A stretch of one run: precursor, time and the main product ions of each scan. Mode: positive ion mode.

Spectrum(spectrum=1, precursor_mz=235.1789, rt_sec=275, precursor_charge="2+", mz=[110.0717,70.0660,82.0533,83.0611,93.0453,81.0456,166.0610,162.1026,207.1239,86.0970,138.0663,121.0401,217.1084,56.0504,95.0610,154.0742], relInt=[999,400,276,224,174,108,95,94,93,32,28,25,25,24,24,23])

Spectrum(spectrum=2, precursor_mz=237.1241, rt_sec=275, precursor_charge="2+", mz=[237.1244,110.0718,120.0813,111.0753,166.0863,70.0659,82.0535,71.0694,83.0614,93.0453,112.0795,83.0561,81.0455,94.0487,84.0645,168.0668,209.1301,103.0548,191.1188], relInt=[999,131,76,73,65,54,42,29,28,27,17,17,17,11,11,11,10,10,8])

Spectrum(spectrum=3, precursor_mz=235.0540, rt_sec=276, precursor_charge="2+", mz=[110.0717,70.0659,82.0533,83.0611,93.0453,81.0455,162.1029,207.1244,166.0609,121.0394,95.0609,138.0665,137.0713,56.0503,154.0741,121.0768,98.0606], relInt=[999,368,296,210,164,117,71,59,56,34,34,27,23,22,22,20,20])

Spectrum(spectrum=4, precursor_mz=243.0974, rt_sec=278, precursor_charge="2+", mz=[127.0505,117.0551,197.1286,110.0241,84.0452,225.1236,99.0449,86.0609,70.0660,197.0927,116.0709,98.0606,86.0971,73.0291,81.0344,96.2235,126.0557,69.0344,93.9416,78.2440,81.7694,58.9340], relInt=[999,224,131,95,93,87,87,81,76,72,52,34,31,24,24,24,24,23,21,21,20,20])

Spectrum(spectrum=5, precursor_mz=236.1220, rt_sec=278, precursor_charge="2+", mz=[236.1223,110.0717,111.0754,70.0660,82.0534,71.0693,83.0613,93.0456,94.0487,83.0565,81.0457,163.1067,84.0643,208.1277,167.0651,82.0487,86.0971], relInt=[999,123,91,56,33,27,23,18,16,16,14,14,14,14,12,8,6])

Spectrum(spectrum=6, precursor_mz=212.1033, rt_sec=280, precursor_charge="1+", mz=[212.1004,166.0979,70.0659,138.1024,58.0661,72.0817,121.0765,90.0919,123.0121,184.1099,95.0612,96.0816,82.0130,186.1910,132.8974,68.9845], relInt=[999,174,158,58,39,29,28,26,13,9,8,7,6,6,6,5])

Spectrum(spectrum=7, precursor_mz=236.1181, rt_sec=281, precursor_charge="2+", mz=[110.0717,111.0754,70.0660,82.0534,83.0612,71.0693,93.0454,83.0565,84.0644,94.0486,163.1065,81.0456,208.1275,167.0649,166.0616,218.1122,82.0489], relInt=[999,741,546,342,252,242,179,155,145,130,129,118,113,85,58,49,49])

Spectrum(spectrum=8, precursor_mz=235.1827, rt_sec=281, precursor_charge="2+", mz=[110.0717,70.0660,82.0533,83.0611,93.0454,81.0455,166.0614,162.1023,207.1233,137.0714,56.0504,121.0400,138.0663,95.0611,98.0605,154.0741], relInt=[999,384,287,207,178,101,77,74,56,29,28,26,24,23,21,20])

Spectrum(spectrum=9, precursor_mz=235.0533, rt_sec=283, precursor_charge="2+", mz=[110.0717,70.0659,82.0533,83.0611,93.0454,81.0454,162.1028,121.0397,207.1243,166.0614,56.0504,95.0609,121.0764,137.0713,98.0605,154.0738], relInt=[999,385,315,228,175,122,62,37,33,32,27,25,24,23,22,20])

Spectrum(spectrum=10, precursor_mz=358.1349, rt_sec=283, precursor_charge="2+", mz=[323.0974,171.0290,117.0550,263.0762,68.9979,305.0869,213.0395,57.0344,189.0398,179.0336,75.0448], relInt=[999,563,257,210,187,186,165,156,56,47,29])

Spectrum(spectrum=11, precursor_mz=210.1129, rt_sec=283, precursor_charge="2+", mz=[210.1133,96.0450,70.0660,182.1009,71.0693,84.0452,85.0484,69.0707,73.0654,68.0503,77.9432,126.0754,131.2642,216.9945,96.2260,102.7801,121.7860,138.5697,77.8706,89.1278,77.8379,78.0033], relInt=[999,340,174,172,108,69,37,17,14,13,13,10,10,9,9,9,9,9,8,8,8,8])

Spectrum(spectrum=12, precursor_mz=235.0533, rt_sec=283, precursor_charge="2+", mz=[110.0717,70.0660,82.0533,83.0611,93.0454,166.0608,207.1246,162.1028,81.0455,121.0402,217.1079,138.0662,95.0611], relInt=[999,393,271,188,166,107,104,102,92,39,35,33,32])

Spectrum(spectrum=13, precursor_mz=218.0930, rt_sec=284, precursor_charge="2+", mz=[174.1028,218.0924,95.0610,72.0817,80.0503,81.0454,68.0503,73.0848,190.0976,172.1330,85.6949,123.0554], relInt=[999,800,395,196,151,106,103,103,69,24,23,22])

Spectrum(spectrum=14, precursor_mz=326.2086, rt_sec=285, mz=[70.0660,326.2081,213.1235,211.1442,117.0550,291.0714,183.1493,171.0292,231.0504,116.0710,86.0970,118.0869,159.0665,209.0923,213.0393,57.0346,189.0402,181.0972,84.0453,68.9981,98.0603,72.0818], relInt=[999,878,806,748,463,370,217,196,175,163,128,126,118,118,86,66,56,56,32,31,31,28])

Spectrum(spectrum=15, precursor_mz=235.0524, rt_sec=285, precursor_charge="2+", mz=[110.0717,70.0659,82.0533,83.0611,93.0454,81.0455,207.1240,166.0613,162.1026,217.1083,121.0401,56.0504,138.0665,95.0609], relInt=[999,365,271,218,155,101,98,88,81,30,26,26,25,23])

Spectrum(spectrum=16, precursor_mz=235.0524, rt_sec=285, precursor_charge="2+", mz=[110.0717,70.0660,82.0533,83.0611,93.0453,81.0455,162.1027,207.1244,166.0611,56.0504,95.0611,217.1086,121.0400,98.0605], relInt=[999,345,260,216,156,116,80,73,69,30,29,28,27,23])

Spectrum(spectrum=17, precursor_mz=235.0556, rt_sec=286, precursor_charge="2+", mz=[110.0717,70.0660,82.0533,83.0610,93.0453,81.0455,162.1030,207.1239,166.0611,121.0401,95.0611,98.0607,56.0504,217.1093,138.0665,154.0738], relInt=[999,391,288,231,161,98,76,67,66,39,31,30,25,24,23,23])

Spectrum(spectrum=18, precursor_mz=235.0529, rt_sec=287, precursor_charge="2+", mz=[110.0717,70.0660,82.0533,83.0611,93.0454,81.0455,207.1243,166.0611,162.1025,138.0659,56.0504,217.1087,121.0398,121.0763,154.0739,95.0609], relInt=[999,391,277,220,159,112,96,93,89,31,26,26,24,23,22,22])

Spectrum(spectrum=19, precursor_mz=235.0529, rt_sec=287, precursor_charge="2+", mz=[110.0717,70.0659,82.0533,83.0611,93.0453,166.0608,207.1242,81.0455,162.1028,121.0395,217.1089,138.0666], relInt=[999,413,291,214,158,100,100,98,94,50,36,28])

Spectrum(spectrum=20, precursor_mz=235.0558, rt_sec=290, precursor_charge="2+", mz=[110.0717,70.0660,82.0533,83.0611,93.0453,166.0612,207.1240,162.1029,81.0453,154.0741,138.0661,217.1087], relInt=[999,382,281,214,135,126,121,113,93,37,36,33])

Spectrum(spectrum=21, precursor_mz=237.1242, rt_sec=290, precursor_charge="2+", mz=[237.1243,110.0717,111.0754,70.0660,82.0533,166.0863,83.0610,120.0811,93.0455,71.0693,81.0455,112.0792,166.0620,83.0564,209.1387,72.0814,84.0643,94.0486,168.0658,111.0687,112.0717,95.0608], relInt=[999,194,70,63,56,55,47,33,32,31,28,23,23,17,15,13,13,10,10,9,9,9])

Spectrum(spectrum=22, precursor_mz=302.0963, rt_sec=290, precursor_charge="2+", mz=[302.0958,168.0480,135.0555,285.1234,159.0918,108.0813,136.0759,132.0808,154.0862,269.1163,137.0837,70.0659,170.0598,130.0651,116.0711,93.0579,94.0659,67.0551,268.1088,144.0808,166.0325,114.0554], relInt=[999,380,213,168,143,109,96,85,85,84,74,55,33,31,28,28,26,22,21,20,20,20])

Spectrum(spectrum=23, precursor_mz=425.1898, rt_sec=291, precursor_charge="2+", mz=[425.1917,389.1707,341.1498,407.1815,91.0548,264.1230,120.0811,70.0660,116.0710,263.1391,105.0703,103.0549,130.0656,132.0811,198.0923,246.1121,115.0544,371.1586,144.0811,128.0621,244.0964,129.0702], relInt=[999,708,679,398,236,210,172,164,146,139,131,76,75,55,55,49,48,43,43,41,37,31])

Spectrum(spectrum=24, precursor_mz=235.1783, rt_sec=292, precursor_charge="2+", mz=[110.0717,70.0659,82.0533,83.0611,93.0454,81.0455,162.1029,166.0610,207.1247,138.0663,56.0504,121.0403], relInt=[999,392,311,219,158,112,78,74,62,39,33,21])

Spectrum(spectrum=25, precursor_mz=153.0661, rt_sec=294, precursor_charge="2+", mz=[153.0660,110.0604,126.0552,108.0449,136.0394,92.0500,80.0504,96.0450,122.0242,82.0656,78.0344,65.0393,84.0450,67.0425,70.0295,53.0394,135.0553], relInt=[999,76,64,44,26,21,18,15,14,11,10,9,7,7,7,6,6])

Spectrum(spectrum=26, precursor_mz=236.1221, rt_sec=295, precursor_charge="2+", mz=[236.1221,110.0718,111.0754,70.0659,82.0534,71.0692,83.0612,93.0452,208.1277,83.0565,94.0488,81.0454,84.0640,163.1062,167.0648,166.0615,56.0504,82.0487], relInt=[999,152,107,67,47,34,33,24,21,20,20,18,15,14,11,7,7,6])

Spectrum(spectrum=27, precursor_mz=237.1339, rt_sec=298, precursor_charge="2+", mz=[110.0717,111.0753,82.0534,166.0862,83.0609,70.0660,93.0453,166.0617,120.0810,81.0454,71.0694,209.1413,72.0816,112.0783,83.0563,94.0483,164.1175,84.0640,220.1068,95.0606,168.0649,55.0551], relInt=[999,327,303,254,239,216,177,158,141,123,114,106,95,89,75,61,58,55,53,52,41,21])

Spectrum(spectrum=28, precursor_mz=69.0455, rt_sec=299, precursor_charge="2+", mz=[69.0455], relInt=[999])

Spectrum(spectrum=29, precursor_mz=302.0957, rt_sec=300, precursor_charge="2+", mz=[302.0959,168.0479,135.0555,285.1238,159.0918,108.0812,136.0758,154.0863,269.1159,132.0809,137.0838,70.0660,130.0653,93.0580,116.0710,94.0658,109.0891,170.0603,268.1077,91.0547,114.0554,166.0324], relInt=[999,374,211,149,116,102,92,83,75,68,64,47,34,27,27,26,25,24,23,21,20,18])

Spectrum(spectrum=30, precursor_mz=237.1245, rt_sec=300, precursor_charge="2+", mz=[237.1249,110.0717,111.0753,82.0533,166.0863,83.0609,70.0659,166.0618,93.0454,209.1411,120.0812,81.0455,72.0816,95.0611,112.0792,71.0693,164.1177,83.0563,220.1073,84.0643,55.0550,94.0485], relInt=[999,252,73,71,66,58,54,49,48,40,37,28,26,20,20,18,16,16,14,12,12,11])

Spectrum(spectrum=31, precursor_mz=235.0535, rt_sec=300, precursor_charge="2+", mz=[110.0717,70.0659,82.0533,83.0611,93.0453,81.0454,162.1030,207.1242,166.0615,121.0400,56.0503,95.0608,86.0969,217.1083,137.0711,121.0762], relInt=[999,376,293,234,179,116,68,63,61,29,25,25,24,24,24,22])

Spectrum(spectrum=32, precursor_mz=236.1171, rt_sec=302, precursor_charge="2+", mz=[110.0717,111.0754,70.0660,82.0534,83.0614,71.0693,93.0453,208.1280,81.0455,84.0645,83.0565,94.0488,167.0653,163.1068,166.0612], relInt=[999,744,490,310,247,241,180,158,148,133,132,119,115,111,60])

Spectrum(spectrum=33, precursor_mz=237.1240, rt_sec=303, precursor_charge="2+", mz=[110.0717,82.0533,166.0613,111.0754,83.0612,166.0860,70.0659,93.0455,72.0816,81.0453,209.1410,120.0811,71.0694,95.0611,164.1193,220.1077,55.0551,112.0784,84.0644,83.0569], relInt=[999,300,220,199,198,183,173,167,135,131,127,112,75,75,72,66,47,47,41,25])

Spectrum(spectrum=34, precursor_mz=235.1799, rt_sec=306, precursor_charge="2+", mz=[110.0717,70.0660,82.0533,83.0611,93.0454,81.0455,166.0610,207.1244,162.1025,86.0974,217.1090,95.0611,56.0504,138.0657], relInt=[999,424,326,224,169,115,106,92,81,70,32,30,29,25])

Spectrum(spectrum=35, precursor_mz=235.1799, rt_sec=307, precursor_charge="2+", mz=[110.0717,70.0659,82.0533,83.0611,93.0453,162.1028,81.0454,207.1243,166.0613,86.0971,217.1087,138.0657,121.0398,95.0610,154.0743,56.0504], relInt=[999,414,318,224,167,110,109,99,98,91,40,33,31,27,24,24])

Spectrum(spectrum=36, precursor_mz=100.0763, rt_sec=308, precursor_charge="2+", mz=[100.0763,56.0504,82.0659,55.0552,72.0817,57.0709], relInt=[999,124,37,15,15,6])

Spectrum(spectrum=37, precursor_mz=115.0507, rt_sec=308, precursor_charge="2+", mz=[115.0506,73.0406,55.0187,70.0662,98.0244,72.0454,61.0407,70.0298,81.1635,96.2214,84.9175,77.7076,84.9301,77.7349,85.0061,81.2711,97.8082,77.6920,77.6878,77.6749,89.0072,81.1982], relInt=[999,350,332,154,140,130,104,49,40,37,37,36,34,34,34,32,30,30,29,28,28,27])

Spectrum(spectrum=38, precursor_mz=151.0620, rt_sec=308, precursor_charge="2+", mz=[151.0616,110.0354,94.0406,82.0407,55.0299,128.0457], relInt=[999,145,54,33,18,8])

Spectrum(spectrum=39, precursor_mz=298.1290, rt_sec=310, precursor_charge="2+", mz=[280.1182,262.1077,234.1126,120.0811,298.1291,91.0549,103.0548,252.1237,105.0704,87.0321,130.0652,132.0812,257.1018,79.0550,216.1019,166.0866,144.0812,131.0584,198.0917,59.0376,58.0297,117.0580], relInt=[999,355,301,128,122,118,103,95,86,80,61,56,42,38,37,36,33,33,29,26,25,22])

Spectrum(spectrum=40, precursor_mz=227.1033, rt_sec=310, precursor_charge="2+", mz=[209.0924,210.0957,70.0660,181.0976,84.0452,182.1012,71.0694,125.0713,227.1028,110.0716,85.0486,111.0757,157.0805,156.0771,126.0748], relInt=[999,913,848,398,348,178,130,96,88,74,53,53,51,38,35])

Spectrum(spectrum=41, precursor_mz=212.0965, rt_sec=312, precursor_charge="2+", mz=[195.0767,125.0712,70.0659,153.0659,166.0980], relInt=[999,310,181,43,39])

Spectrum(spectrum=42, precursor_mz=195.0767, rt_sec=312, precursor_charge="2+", mz=[195.0771,125.0712,70.0659,153.0659,98.0606,167.1181,177.0544,122.0966], relInt=[999,933,668,247,116,72,30,27])

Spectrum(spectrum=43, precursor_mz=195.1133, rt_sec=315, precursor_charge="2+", mz=[195.1126,125.0713,70.0660,153.0660,98.0607,167.1180,122.0969], relInt=[999,979,697,267,89,54,22])

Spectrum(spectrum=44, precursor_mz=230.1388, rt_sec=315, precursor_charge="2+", mz=[230.1390,116.0709,117.0744,184.1332,86.0971,115.0632,87.1003,70.0660,202.1443,71.0692,212.1281,97.0527,81.0340,71.0374,99.0449,166.1230,69.0709,69.0345,68.0503,85.1530,132.1023,82.0662], relInt=[999,609,466,426,423,324,270,262,151,136,132,101,96,87,86,83,64,60,46,43,29,28])

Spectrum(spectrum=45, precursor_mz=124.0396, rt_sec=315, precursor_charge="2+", mz=[124.0397,80.0502,96.0450,78.0346,53.0396], relInt=[999,150,67,54,10])

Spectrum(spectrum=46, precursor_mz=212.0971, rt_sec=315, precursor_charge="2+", mz=[195.0767,125.0713,70.0660,153.0660,166.0976], relInt=[999,396,229,43,24])

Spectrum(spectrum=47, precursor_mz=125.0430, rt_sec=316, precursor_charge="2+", mz=[125.0432,81.0535,97.0483,70.0659,107.0610,80.0503,79.0380,96.0453], relInt=[999,111,63,62,28,26,25,17])

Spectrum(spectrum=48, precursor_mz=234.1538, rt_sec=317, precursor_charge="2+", mz=[86.0971,162.1029,87.1004,74.0608,95.0610,234.1546,90.0555,75.0642,188.1473,68.0504,206.0922,133.1056,216.1227,198.1128,188.0823,132.1020,216.0766,56.0505,216.1424,69.0706,160.0871,80.0501], relInt=[999,943,912,715,580,355,315,288,232,204,193,159,140,121,119,117,108,107,107,96,56,56])

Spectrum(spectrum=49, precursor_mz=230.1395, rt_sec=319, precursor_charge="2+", mz=[230.1387,184.1336,116.0711,86.0972,117.0745,115.0633,70.0660,87.1004,202.1436,212.1278,97.0529,81.0344,71.0693,166.1225,71.0375,99.0445,69.0707,69.0344,69.0582,68.0503,174.0768,78.0698], relInt=[999,595,532,438,420,409,250,222,177,144,142,136,132,113,107,90,68,68,24,23,21,21])

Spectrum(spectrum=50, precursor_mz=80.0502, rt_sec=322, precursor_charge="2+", mz=[80.0503,53.0395], relInt=[999,18])

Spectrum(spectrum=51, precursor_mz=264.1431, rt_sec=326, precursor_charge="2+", mz=[246.1340,228.1236,200.1283,218.1396,87.0322,86.0973,182.1187,300.3639,120.0814,131.0581,218.1184,84.8955,121.0843,116.0713,88.0400], relInt=[999,340,334,160,99,71,53,46,45,40,27,22,20,20,20])

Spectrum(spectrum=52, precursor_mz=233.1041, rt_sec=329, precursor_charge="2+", mz=[74.0608,86.0971,132.1021,187.1442,233.1046,56.0504,215.1392,205.1087,69.0707,120.0659,169.1337,58.0660,136.0509,57.0344,84.0450,70.0659], relInt=[999,805,299,289,220,179,135,100,65,40,34,31,29,29,21,20])

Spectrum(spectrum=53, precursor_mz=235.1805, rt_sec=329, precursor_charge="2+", mz=[110.0717,70.0659,82.0533,83.0612,86.0972,93.0454,81.0454,207.1239,162.1029,166.0613,154.0738,95.0612,56.0503,121.0401], relInt=[999,452,351,210,163,155,127,111,103,99,39,36,33,31])

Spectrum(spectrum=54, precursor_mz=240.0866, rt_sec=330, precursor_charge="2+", mz=[240.0868,194.0815,123.0682,150.0553,197.1188,94.0658,122.0603,108.0450,222.0763,192.0659,138.0549,70.0659,106.0656,176.0705,148.0763,184.4830,196.1160,126.0553,166.0862,81.8467,67.0551,134.0608], relInt=[999,226,185,151,52,48,42,38,27,24,23,23,12,11,10,10,10,9,8,8,8,8])

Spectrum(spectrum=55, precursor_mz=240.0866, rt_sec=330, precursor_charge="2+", mz=[240.0869,194.0813,123.0682,150.0552,94.0659,122.0600,197.1188,108.0452,70.0659,138.0553,222.0765,148.0760,106.0659,192.0660,176.0710,204.0663,107.8695,126.0554,166.0862,67.0549,121.7796,77.9380], relInt=[999,231,197,175,88,47,46,40,29,29,26,23,14,14,13,12,11,10,10,10,9,8])

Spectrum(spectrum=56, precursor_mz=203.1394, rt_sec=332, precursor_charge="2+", mz=[132.1022,86.0971,157.1338,203.1393,69.0707], relInt=[999,774,311,201,54])

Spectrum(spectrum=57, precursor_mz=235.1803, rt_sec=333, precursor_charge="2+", mz=[110.0717,70.0660,82.0533,86.0971,83.0611,93.0453,162.1029,166.0612,81.0454,207.1237,217.1087,154.0742,95.0610,98.0613], relInt=[999,456,339,290,193,152,126,121,120,119,34,33,32,25])

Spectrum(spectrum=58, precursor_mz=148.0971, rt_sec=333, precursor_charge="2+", mz=[130.0865,88.0763,106.0868,71.0501,60.0455,70.6926,70.0659,85.2096,77.8433,96.2230,85.1686,77.8480,148.0980,78.0912,93.4517,108.3722,114.3281,64.4121,85.4035,162.4569,77.8533,102.0557], relInt=[999,800,194,178,160,75,58,56,54,53,53,50,48,47,47,46,46,46,44,43,43,42])

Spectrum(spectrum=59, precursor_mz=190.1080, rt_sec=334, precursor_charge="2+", mz=[144.1021,87.1004,72.0816,73.0849,86.0971,144.1384,85.0655,102.0921,190.1085,84.0813,148.0966,120.0661,162.0551,102.0557,67.0551,78.3404,172.0972,126.1281,56.0505,84.0450,130.0501,85.6363], relInt=[999,352,347,335,308,294,273,255,186,159,137,102,100,80,79,41,40,38,38,37,37,32])

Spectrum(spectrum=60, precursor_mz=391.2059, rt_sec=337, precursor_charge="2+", mz=[391.2078,355.1866,307.1654,373.1967,230.1390,229.1552,70.0660,116.0710,86.0972,337.1762,97.0290,81.0344,149.0235,212.1280,84.0452,98.0970,69.0707,164.1078,248.1494,69.0344,128.1075,68.0505], relInt=[999,696,495,384,222,115,104,93,60,37,36,35,34,33,30,30,26,26,25,24,23,23])

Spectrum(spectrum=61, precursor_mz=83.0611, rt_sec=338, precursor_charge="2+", mz=[83.0614,77.9364,85.1261,77.9411,77.9180,77.7767,96.2210,81.3868,89.1504,71.6467,74.6391,86.3577,74.6117,77.7867,74.6807,81.4174,71.6237,75.0781,103.4694,69.2875], relInt=[999,202,195,187,173,166,163,152,146,146,136,132,127,126,123,123,121,119,116,104])

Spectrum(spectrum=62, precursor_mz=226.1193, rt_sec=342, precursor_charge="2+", mz=[110.0718,156.0770,226.1190,180.1134,83.0611,208.1090,209.0918,93.0454,70.0659,95.0610,84.0449,181.0974], relInt=[999,751,563,290,134,107,86,79,54,54,27,26])

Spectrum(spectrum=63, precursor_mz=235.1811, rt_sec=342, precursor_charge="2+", mz=[110.0717,86.0971,70.0660,82.0533,83.0612,93.0454,81.0454,162.1030,207.1246,166.0612,58.0661,121.0400,95.0611,138.0664,154.0741,217.1095,98.0608,56.0504], relInt=[999,815,402,371,206,146,126,106,99,93,42,37,35,28,27,26,25,24])

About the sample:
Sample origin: Homo sapiens
Acquired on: Thermo Q Exactive HF hybrid Orbitrap
Preparation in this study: Stool polar metabolite extraction at 10 mg/mL; HILIC (SeQuant ZIC-pHILIC) LC-MS/MS on Thermo Q Exactive HF with data-dependent acquisition.
Sample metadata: material: feces; clinical group: peanut allergic; time: infancy; chromatography: HILIC; SeQuant ZIC-pHILIC (150 x 2.1 mm,5um); allergic infant: Allergic infant
Dataset: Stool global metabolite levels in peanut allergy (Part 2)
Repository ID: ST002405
